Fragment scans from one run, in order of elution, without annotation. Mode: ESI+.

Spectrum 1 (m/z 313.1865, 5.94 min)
intense [>30%]	107.072,117.063,119.018,160.021,161.093,185.120,186.132,210.124,214.124,265.072,272.262,282.289,285.044,293.131,295.182,298.310,311.260,311.291

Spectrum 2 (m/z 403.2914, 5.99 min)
intense [>30%]	90.111,121.107,136.920,154.927,181.033,281.238,282.312,296.294,297.293,298.298,353.275,360.149,364.129,375.202,400.269,400.344,401.243,401.344

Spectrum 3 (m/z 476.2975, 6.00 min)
intense [>30%]	476.296
moderate [5-30%]	145.874,220.969,221.130,283.256,299.192,313.208,351.129,377.229,392.161,395.214,397.326,443.796,465.809,473.313,473.775,474.153,474.315

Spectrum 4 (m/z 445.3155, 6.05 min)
intense [>30%]	445.312
moderate [5-30%]	130.073,133.089,168.109,175.145,189.124,273.142,278.204,288.238,298.961,338.731,353.211,369.174,387.125,410.257,429.207,443.149,443.254

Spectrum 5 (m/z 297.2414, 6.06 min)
intense [>30%]	107.084,128.115,163.115,196.173,206.053,265.144,282.282,287.353,295.240,297.239
moderate [5-30%]	161.988,232.838

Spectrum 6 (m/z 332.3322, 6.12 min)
intense [>30%]	332.332
moderate [5-30%]	91.047,103.051,111.079,116.054,116.982,118.071,119.085,119.111,199.041,212.238,213.184,239.065,253.210,257.951,311.337,330.186,330.320

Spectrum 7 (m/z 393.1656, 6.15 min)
intense [>30%]	121.101,124.075,126.922,145.883,168.001,190.013,220.159,223.140,229.830,278.939,297.245,311.267,327.761,377.197,384.921,390.344,391.201,391.260

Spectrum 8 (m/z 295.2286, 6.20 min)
intense [>30%]	160.135,277.219,293.243
moderate [5-30%]	142.122,148.110,153.023,159.818,161.140,162.131,177.124,179.143,187.026,187.113,226.080,246.086,278.221,293.141,295.229

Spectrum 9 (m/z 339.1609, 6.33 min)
intense [>30%]	124.995,137.130,142.938,144.940,246.154,303.311,319.171,321.250,322.275,326.343,329.890,337.232
moderate [5-30%]	248.122

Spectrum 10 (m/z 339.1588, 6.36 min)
intense [>30%]	339.160
moderate [5-30%]	142.934,208.213,235.143,245.190,264.231,271.855,274.869,296.170,298.274,299.265,305.250,305.275,319.327,324.322,337.095,337.191,337.308

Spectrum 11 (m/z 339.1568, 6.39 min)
intense [>30%]	169.132,229.975,288.180,339.156
moderate [5-30%]	112.073,135.038,209.199,224.235,237.149,301.132,303.134,307.308,309.262,309.286,310.137,320.145,323.140,324.330

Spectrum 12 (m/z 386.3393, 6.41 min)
intense [>30%]	113.071,282.278,283.262,343.333,344.339,384.348,386.334
moderate [5-30%]	78.099,115.951,131.087,144.995,284.171,300.171,302.374,311.312,321.186,370.314,379.272

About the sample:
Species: Homo sapiens
Instrument: maXis
This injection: clinical group: healthy; material: skin swab; method: electrospray ionization (positive), C18 reverse phase, maXis Impact; extract: ethanol-water (1:1)
Dataset: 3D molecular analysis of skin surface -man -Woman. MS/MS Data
